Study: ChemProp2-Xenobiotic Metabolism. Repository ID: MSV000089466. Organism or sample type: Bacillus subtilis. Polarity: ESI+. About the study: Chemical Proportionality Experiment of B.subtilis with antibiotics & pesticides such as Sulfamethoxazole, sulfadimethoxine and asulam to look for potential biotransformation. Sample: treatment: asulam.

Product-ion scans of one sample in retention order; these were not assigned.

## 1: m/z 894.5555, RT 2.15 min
74.097(88.57);147.186(16.63);183.162(100.00);185.159(32.89);292.227(5.69);294.226(5.66);401.294(15.50);403.291(23.49);405.288(5.60)

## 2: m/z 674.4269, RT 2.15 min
74.097(100.00);147.186(17.36);183.162(94.34);185.160(18.19);223.262(5.46)

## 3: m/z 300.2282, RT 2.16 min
57.071(11.16);74.097(100.00);116.967(8.89);191.018(10.46);208.087(10.08);222.103(12.05);235.008(6.82);236.118(5.51);264.113(12.82);282.125(12.82)

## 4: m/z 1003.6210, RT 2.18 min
74.097(51.95);147.185(15.06);183.162(100.00);185.159(29.22);292.228(10.41);401.294(34.79);403.293(34.38);417.722(5.60);453.794(5.39);804.451(4.90)

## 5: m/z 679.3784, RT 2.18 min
74.097(77.10);132.055(100.00);134.052(17.77);147.186(7.12);183.162(27.12);205.144(19.56);241.121(13.72);243.118(8.26);350.186(10.23);352.185(8.08)

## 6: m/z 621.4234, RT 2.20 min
74.097(100.00);147.186(10.00);183.162(50.59);185.159(12.33)

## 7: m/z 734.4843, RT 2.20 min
74.097(100.00);147.186(14.54);183.162(53.71);185.159(50.00);294.226(4.58)

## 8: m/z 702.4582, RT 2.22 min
74.097(100.00);141.958(4.59);147.186(18.26);183.162(79.83);185.160(15.62);205.046(4.89);303.327(13.89)

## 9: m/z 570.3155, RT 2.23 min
74.097(71.24);75.955(4.62);96.079(14.64);132.055(100.00);134.052(26.78);183.162(13.05);205.144(8.53);241.120(10.22);303.341(13.46);494.267(5.32)

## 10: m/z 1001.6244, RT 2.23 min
74.097(59.77);147.186(10.99);183.163(100.00);185.159(11.43);292.229(10.50);401.293(39.48);403.293(23.56);447.699(6.16);651.615(5.25);881.863(5.41)

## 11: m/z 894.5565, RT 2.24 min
74.097(84.47);147.186(15.80);183.163(100.00);185.160(30.15);292.228(6.88);294.226(5.63);401.294(14.81);403.291(21.55);405.287(5.46)

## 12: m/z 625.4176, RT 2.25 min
74.097(100.00);147.186(11.83);183.163(28.39);185.159(34.18)

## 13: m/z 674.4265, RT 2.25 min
74.097(100.00);147.186(14.23);183.163(87.65);185.160(20.48)

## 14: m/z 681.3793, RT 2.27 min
74.097(74.61);96.078(12.01);132.055(100.00);134.052(51.86);183.162(16.10);205.144(19.42);207.140(10.23);241.121(9.92);243.117(15.55);352.185(14.54)

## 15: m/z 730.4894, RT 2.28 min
74.097(100.00);147.186(13.65);183.162(85.01);185.159(18.02);292.228(5.00)

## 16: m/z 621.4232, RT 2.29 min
74.097(100.00);147.186(9.39);183.162(56.30);185.159(12.68)

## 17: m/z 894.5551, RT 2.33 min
74.097(80.18);147.186(14.28);183.162(100.00);185.159(33.23);292.227(5.19);294.226(5.51);401.293(13.95);403.291(22.22)

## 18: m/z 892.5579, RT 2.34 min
74.097(66.06);147.186(13.79);183.162(100.00);185.159(13.06);292.228(9.11);401.294(22.40);403.291(14.64)

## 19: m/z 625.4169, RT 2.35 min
74.097(100.00);147.186(7.94);183.162(24.99);185.159(36.91)

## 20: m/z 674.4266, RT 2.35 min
74.097(100.00);147.185(12.26);183.162(79.10);185.159(14.39);224.224(4.97);292.226(4.48)

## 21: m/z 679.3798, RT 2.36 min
74.097(64.84);96.079(10.38);132.055(100.00);134.052(18.09);147.186(6.93);183.162(18.84);205.144(13.79);241.120(14.99);350.185(6.94);352.184(6.68)

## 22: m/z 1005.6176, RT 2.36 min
74.097(64.40);147.186(16.93);183.162(100.00);185.160(55.76);294.223(7.57);303.323(13.02);401.292(20.25);403.290(28.96);405.286(16.92);611.144(7.18)

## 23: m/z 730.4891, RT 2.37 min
74.097(100.00);147.186(14.23);183.162(85.99);185.159(16.85);292.228(4.04)

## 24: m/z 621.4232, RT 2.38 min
74.097(100.00);147.186(9.80);183.162(54.93);185.159(13.48)

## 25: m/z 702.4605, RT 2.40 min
74.097(100.00);101.978(5.70);147.186(11.88);183.162(90.58);184.165(5.51);185.159(19.24);248.067(5.75);504.749(5.78)

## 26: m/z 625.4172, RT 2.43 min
74.097(100.00);147.186(9.36);183.162(25.63);185.159(33.81);219.204(4.77)

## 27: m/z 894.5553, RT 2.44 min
74.097(91.16);147.186(16.14);183.162(100.00);185.159(35.77);292.228(7.76);294.224(4.28);401.294(17.79);403.292(24.40);405.287(5.29)

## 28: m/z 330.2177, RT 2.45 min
57.071(11.10);74.097(100.00);84.081(7.66);257.128(26.03)

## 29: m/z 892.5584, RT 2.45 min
74.097(72.90);147.186(14.18);183.162(100.00);185.159(12.52);292.228(8.43);401.294(21.94);403.291(13.00)

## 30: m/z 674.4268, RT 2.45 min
74.097(100.00);147.186(15.61);183.162(77.83);185.159(14.73);292.228(4.12)

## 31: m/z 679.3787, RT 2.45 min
74.097(64.21);96.079(9.14);132.055(100.00);134.052(17.76);183.163(20.98);205.145(13.85);241.121(11.58);243.118(5.86);350.187(6.03);352.183(9.50)

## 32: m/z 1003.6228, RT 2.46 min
74.097(58.74);147.186(18.42);183.162(100.00);185.159(27.86);292.227(4.10);303.325(9.03);401.294(30.22);403.291(32.93);405.285(8.81)

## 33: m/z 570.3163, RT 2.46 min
74.097(69.34);96.079(11.98);132.055(100.00);134.053(24.80);147.186(5.29);183.162(10.13);205.144(8.04);303.340(5.41);327.391(4.03)

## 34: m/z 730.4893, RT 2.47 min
74.097(100.00);147.186(12.65);183.162(83.64);185.159(16.46);292.228(4.03)

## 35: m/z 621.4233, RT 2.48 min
74.097(100.00);147.186(9.55);183.162(51.66);185.159(12.67)

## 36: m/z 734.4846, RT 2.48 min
74.097(100.00);147.186(13.23);183.162(47.97);185.159(47.97)

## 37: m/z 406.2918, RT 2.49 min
74.097(100.00);75.100(35.72);185.160(5.52);278.997(10.25);361.076(15.67)

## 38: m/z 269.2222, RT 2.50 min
57.071(10.73);74.097(100.00);86.097(5.82);186.953(5.82);217.765(10.24);228.179(4.57);241.134(5.67)

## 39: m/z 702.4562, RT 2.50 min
74.097(100.00);94.967(4.28);147.186(10.10);183.163(88.48);185.159(18.35);303.339(5.15);659.314(5.65)

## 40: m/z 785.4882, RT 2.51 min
74.097(100.00);147.186(11.04);183.162(94.34);185.160(31.13);294.222(5.33);403.289(9.31);429.095(5.06)

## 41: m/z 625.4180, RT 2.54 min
74.097(100.00);147.186(9.42);183.162(25.59);185.159(33.86)

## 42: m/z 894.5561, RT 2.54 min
74.097(83.20);147.186(16.46);183.162(100.00);185.160(34.08);292.227(7.55);294.225(5.98);401.295(17.60);403.291(22.46)

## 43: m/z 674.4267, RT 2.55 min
74.097(100.00);147.186(14.23);183.162(80.66);185.159(17.96);303.327(8.56)

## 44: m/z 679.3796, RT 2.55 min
74.097(73.93);96.079(9.38);132.055(100.00);134.052(22.23);183.162(23.55);185.159(6.81);205.144(17.93);241.122(11.90);350.186(6.99);352.183(7.45)

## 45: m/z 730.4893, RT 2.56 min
74.097(100.00);147.186(14.99);183.162(82.42);185.159(16.03);292.228(4.21)

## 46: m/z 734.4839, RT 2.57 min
74.097(100.00);147.186(13.39);183.162(53.12);185.159(50.24)

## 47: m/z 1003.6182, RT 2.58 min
74.097(58.40);147.186(14.37);183.162(100.00);185.159(26.71);221.859(7.06);221.880(7.01);292.229(5.63);294.223(4.93);401.294(22.77);403.293(25.98)

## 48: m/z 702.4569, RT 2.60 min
74.097(100.00);147.186(14.60);183.163(74.80);185.159(15.94);207.782(4.17);243.742(4.37);303.341(7.70)

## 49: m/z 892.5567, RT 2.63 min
74.097(62.70);147.186(17.13);183.162(100.00);185.160(12.54);292.229(7.29);401.294(23.71);403.291(12.76)

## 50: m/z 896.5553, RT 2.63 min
74.097(100.00);147.185(20.62);183.162(94.04);185.159(55.47);292.228(7.19);294.226(6.18);401.293(9.52);403.291(25.05);405.289(13.59)

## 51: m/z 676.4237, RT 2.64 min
74.097(100.00);147.186(10.66);183.162(57.37);185.159(27.00);224.014(5.95)

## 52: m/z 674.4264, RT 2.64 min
74.097(100.00);147.186(10.51);183.162(70.56);185.159(11.29)

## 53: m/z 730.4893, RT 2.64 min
74.097(100.00);147.186(14.12);183.162(86.82);185.159(17.24);292.228(4.46)

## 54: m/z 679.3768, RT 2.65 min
74.097(68.46);96.079(8.34);132.055(100.00);134.052(17.59);183.163(21.61);205.145(14.50);241.121(12.76);243.119(6.14);350.186(10.94);352.182(7.38)

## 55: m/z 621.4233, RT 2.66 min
74.097(100.00);147.186(9.74);183.162(53.03);185.159(13.68)

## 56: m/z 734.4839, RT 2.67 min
74.097(100.00);147.186(12.99);183.162(52.10);185.159(49.98)

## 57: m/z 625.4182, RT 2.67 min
74.097(100.00);147.186(9.06);183.163(23.45);185.159(34.69)

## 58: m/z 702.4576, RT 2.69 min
74.097(100.00);147.186(13.44);183.163(93.95);185.159(15.10);200.229(4.97);221.748(17.40);565.284(5.72);683.926(5.26)

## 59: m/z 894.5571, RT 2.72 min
74.097(82.96);147.186(16.63);183.162(100.00);185.159(30.54);292.229(8.50);294.224(5.98);401.293(17.75);403.292(23.00);405.290(6.63)

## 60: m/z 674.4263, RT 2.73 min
74.097(100.00);147.186(13.01);183.162(89.79);185.159(16.00);303.344(7.51)

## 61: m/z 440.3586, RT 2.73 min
57.071(10.29);59.050(17.21);74.097(100.00);117.091(5.47)

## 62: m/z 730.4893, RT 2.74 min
74.097(100.00);147.186(13.61);183.162(88.13);185.159(18.23);292.228(4.79)

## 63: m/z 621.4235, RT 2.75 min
74.097(100.00);147.186(10.38);183.162(49.39);185.159(12.82)

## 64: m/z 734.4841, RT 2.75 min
74.097(100.00);147.186(14.25);183.163(50.20);184.166(4.04);185.159(45.21)

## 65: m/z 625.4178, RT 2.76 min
74.097(100.00);147.186(7.38);183.162(27.86);185.160(36.47)

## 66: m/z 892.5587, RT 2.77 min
74.097(74.51);147.186(13.65);183.162(100.00);185.159(12.74);292.229(8.92);401.294(21.35);403.290(12.93)

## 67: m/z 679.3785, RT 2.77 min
74.097(61.62);96.079(10.22);132.055(100.00);134.052(18.53);183.162(24.48);205.144(19.68);241.120(15.69);243.118(7.03);350.186(7.67);352.184(6.46)

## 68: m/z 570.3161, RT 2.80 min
74.097(69.68);96.079(13.22);132.055(100.00);134.052(24.91);183.163(12.07);183.834(4.23);205.145(10.12);241.122(5.30);321.076(4.43);472.175(4.08)

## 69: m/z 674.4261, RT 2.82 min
74.097(100.00);147.186(14.84);183.162(85.55);185.159(18.63);220.880(4.37);220.905(6.08);292.229(4.14)

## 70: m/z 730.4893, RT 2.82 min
74.097(100.00);147.186(13.92);183.162(87.89);185.159(17.99);292.229(4.73)

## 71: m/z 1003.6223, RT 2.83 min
74.097(58.54);147.185(14.47);183.162(100.00);185.159(23.47);292.228(5.43);294.226(4.76);401.295(25.22);403.290(29.69);405.288(4.80)

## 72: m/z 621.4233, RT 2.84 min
74.097(100.00);147.186(9.75);183.162(50.20);185.159(13.04)

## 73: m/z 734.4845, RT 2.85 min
74.097(100.00);147.186(12.68);183.162(52.83);185.159(50.10)

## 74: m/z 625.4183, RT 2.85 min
74.097(100.00);147.186(10.13);183.163(25.05);185.159(38.18);220.760(4.47)

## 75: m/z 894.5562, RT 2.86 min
74.097(80.71);147.186(15.66);183.162(100.00);185.159(33.30);218.129(8.92);292.229(7.61);294.226(5.08);401.294(15.49);403.291(20.52);405.288(4.85)

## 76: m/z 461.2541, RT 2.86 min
57.071(10.67);74.097(100.00);96.079(4.55);132.055(12.14);222.193(5.75);222.216(5.26);243.113(37.26)

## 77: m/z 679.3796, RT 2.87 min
74.097(60.74);96.079(9.95);132.055(100.00);134.052(18.98);183.163(22.44);185.159(7.86);205.144(15.01);241.121(12.15);350.185(10.21);352.182(6.15)

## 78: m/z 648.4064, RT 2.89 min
70.066(42.77);74.097(11.85);137.035(18.07);149.035(8.42);205.096(11.15);222.124(70.51);229.155(65.14);250.118(14.67);303.328(8.16);326.208(100.00)

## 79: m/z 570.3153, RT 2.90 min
74.097(71.29);96.079(11.51);132.055(100.00);134.052(20.85);183.163(10.99);205.144(10.06);243.117(5.26);303.314(7.14);340.203(8.06)

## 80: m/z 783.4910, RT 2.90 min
74.097(100.00);147.187(16.33);183.162(98.49);185.159(17.41);292.228(6.27);401.291(8.25);403.291(4.76)

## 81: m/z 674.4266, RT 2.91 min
74.097(100.00);147.185(12.34);183.162(81.74);185.159(16.59);219.749(7.20);219.773(5.15)

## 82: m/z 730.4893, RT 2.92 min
74.097(100.00);147.186(13.95);183.162(87.79);185.159(17.64);292.228(5.56)

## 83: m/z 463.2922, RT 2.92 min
57.071(11.23);74.097(100.00);75.069(6.28);173.810(6.84);203.160(7.82);430.943(6.53);431.114(17.32)

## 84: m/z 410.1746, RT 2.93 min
57.071(13.33);74.097(100.00);121.065(5.22);127.927(5.06);134.063(4.74);196.132(5.09);226.074(4.75);293.130(5.12);303.347(5.65);400.005(4.62)

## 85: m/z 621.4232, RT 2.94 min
74.097(100.00);147.186(9.94);183.162(52.93);185.159(12.82)

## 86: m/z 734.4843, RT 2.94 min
74.097(100.00);147.186(13.00);183.162(51.71);185.159(47.39);294.226(4.29)

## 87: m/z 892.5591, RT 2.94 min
74.097(72.07);147.186(14.65);183.162(100.00);185.159(12.83);292.228(7.95);401.294(21.02);403.292(13.96)

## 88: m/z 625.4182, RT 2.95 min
74.097(100.00);147.186(9.45);183.162(26.64);185.159(35.74)

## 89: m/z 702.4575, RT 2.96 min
74.097(100.00);147.186(10.75);183.162(79.00);185.159(20.45);221.809(15.20);288.282(5.39);455.215(5.94)

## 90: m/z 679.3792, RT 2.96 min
74.097(64.21);96.079(7.68);132.055(100.00);134.052(21.42);183.163(21.35);185.159(6.01);205.145(14.88);241.121(12.43);350.186(5.14);352.183(5.93)

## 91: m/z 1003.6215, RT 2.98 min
74.097(58.98);147.185(14.97);183.162(100.00);185.159(32.54);219.754(7.59);292.227(4.73);401.295(30.15);403.291(32.08)

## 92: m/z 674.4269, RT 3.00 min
74.097(100.00);147.186(17.04);183.162(86.18);185.159(19.13)

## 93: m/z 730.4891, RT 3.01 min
74.097(100.00);147.186(14.11);183.162(86.38);185.159(17.11);292.228(4.51)

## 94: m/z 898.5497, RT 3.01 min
74.097(100.00);109.030(5.76);147.186(17.71);156.830(5.89);183.162(75.93);185.159(76.42);294.225(8.86);345.095(5.63);403.289(20.12);405.287(16.05)

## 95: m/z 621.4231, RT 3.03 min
74.097(100.00);147.186(9.38);183.162(52.15);185.159(12.51)

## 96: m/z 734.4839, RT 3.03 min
74.097(100.00);147.186(13.04);183.162(50.88);185.159(50.98)

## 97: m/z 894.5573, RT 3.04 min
74.097(87.65);147.186(18.04);183.162(100.00);185.159(33.81);292.229(7.10);294.225(5.87);401.294(16.75);403.291(24.05)

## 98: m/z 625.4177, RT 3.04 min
74.097(100.00);147.186(9.39);183.162(27.10);185.159(36.87)

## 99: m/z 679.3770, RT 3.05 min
74.097(70.70);96.079(9.36);132.055(100.00);134.052(24.01);183.162(27.76);205.145(15.91);241.121(12.31);243.119(7.34);350.187(7.94);352.183(9.63)

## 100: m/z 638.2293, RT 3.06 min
74.097(100.00);147.185(8.36);183.163(10.97);208.912(4.21);274.842(4.41);303.342(6.17);355.821(4.67)

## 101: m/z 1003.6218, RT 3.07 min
74.097(56.05);147.186(14.53);183.162(100.00);185.159(23.10);292.227(7.24);303.315(8.89);303.350(5.69);401.293(28.74);403.293(31.84);405.288(5.88)

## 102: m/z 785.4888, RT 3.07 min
74.097(100.00);147.185(17.50);183.162(93.51);185.159(43.63);292.226(7.51);294.223(5.82);403.289(11.84);589.448(4.19)

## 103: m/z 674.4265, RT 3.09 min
74.097(100.00);147.186(11.58);183.162(80.13);185.159(14.77);217.771(17.04);292.227(4.79);303.324(4.82)

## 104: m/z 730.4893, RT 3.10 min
74.097(100.00);147.186(12.46);183.162(81.40);185.159(16.81)

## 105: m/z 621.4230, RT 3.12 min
74.097(100.00);147.186(10.20);183.162(51.56);185.159(12.32)

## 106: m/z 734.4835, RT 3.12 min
74.097(100.00);147.186(13.62);183.162(50.10);185.159(51.17)

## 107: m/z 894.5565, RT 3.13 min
74.097(86.77);147.186(16.53);183.162(100.00);185.159(29.10);218.936(5.89);292.226(7.12);294.226(4.93);401.293(16.42);403.291(22.02);405.288(4.22)

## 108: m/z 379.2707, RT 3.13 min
57.071(12.54);74.097(100.00);148.076(70.02);219.968(4.66);261.160(18.97);289.156(5.13)

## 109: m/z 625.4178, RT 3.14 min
74.097(100.00);75.100(4.80);147.186(10.70);183.162(26.64);185.159(40.16)

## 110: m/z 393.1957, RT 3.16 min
57.071(13.12);74.097(100.00);101.994(6.20);121.065(7.35);276.810(7.31)

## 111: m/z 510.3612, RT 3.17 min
70.066(17.57);74.097(100.00);147.185(5.86);183.163(29.86);210.113(4.04);217.955(10.04)

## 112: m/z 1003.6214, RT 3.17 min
74.097(60.11);147.185(15.70);183.162(100.00);185.159(29.76);292.227(5.94);401.291(28.37);403.291(26.66);405.286(6.68);503.113(4.16)

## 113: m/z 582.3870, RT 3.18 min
70.066(100.00);74.097(18.64);229.154(12.10);281.150(11.12);326.210(13.32)

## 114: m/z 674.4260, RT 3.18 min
74.097(100.00);147.186(11.21);183.162(84.86);185.160(15.64);303.336(4.69)

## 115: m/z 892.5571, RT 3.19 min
74.097(68.85);147.186(14.06);183.162(100.00);185.159(13.67);292.228(6.99);401.294(23.08);403.292(13.12)

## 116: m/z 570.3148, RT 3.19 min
74.097(73.19);96.079(13.98);132.055(100.00);134.053(23.45);183.163(11.92);205.144(7.91);241.121(6.69);303.313(8.14);303.350(5.42);484.132(4.18)

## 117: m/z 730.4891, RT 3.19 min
74.097(100.00);147.186(13.53);183.162(90.62);185.159(17.07);292.228(4.94)

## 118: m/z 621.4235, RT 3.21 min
74.097(100.00);147.186(10.42);183.162(56.35);185.159(14.09)
